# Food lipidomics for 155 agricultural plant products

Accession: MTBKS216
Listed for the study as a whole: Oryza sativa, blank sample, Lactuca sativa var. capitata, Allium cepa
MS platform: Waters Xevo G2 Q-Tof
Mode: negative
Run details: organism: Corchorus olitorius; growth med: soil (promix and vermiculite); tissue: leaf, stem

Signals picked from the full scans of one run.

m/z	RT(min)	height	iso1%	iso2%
573.491	5.79	4.4e2	-	-
960.723	5.79	4.3e2	-	-
1048.560	5.79	3.0e2	-	-
120.058	5.79	1.9e2	-	-
982.733	5.80	3.9e2	-	-
574.492	5.81	3.0e2	-	-
1004.770	5.82	2.3e2	-	-
1012.593	5.82	2.0e2	-	-
503.452	5.82	4.8e2	-	-
860.628	5.82	4.6e2	-	-
856.605	5.82	2.9e2	-	-
142.883	5.82	2.6e2	-	-
485.291	5.82	2.2e2	-	-
670.451	5.83	5.4e2	-	-
910.685	5.83	3.8e2	-	-
299.199	5.83	3.3e2	-	-
694.468	5.83	2.3e2	-	-
707.459	5.83	1.9e2	-	-
832.681	5.83	7.5e2	72	-
874.638	5.83	2.4e2	-	-
828.573	5.83	2.4e2	-	-
1007.727	5.84	5.6e2	-	-
556.513	5.84	2.7e2	-	-
898.644	5.85	5.9e2	48	-
608.459	5.85	4.7e2	-	-
951.511	5.85	4.1e2	-	-
862.646	5.85	3.4e2	-	-
629.488	5.85	2.1e2	-	-
816.683	5.85	2.0e2	-	-
705.442	5.86	5.0e2	70	-
691.431	5.86	3.3e2	-	-
159.978	5.86	2.8e2	-	-
716.631	5.87	3.0e2	-	-
195.808	5.87	2.8e2	-	-
699.492	5.87	2.8e2	-	-
697.486	5.87	2.8e2	-	-
1007.738	5.88	6.3e2	87	-
299.205	5.88	4.6e2	-	-
690.600	5.88	2.6e2	-	-
861.639	5.88	2.3e2	-	-
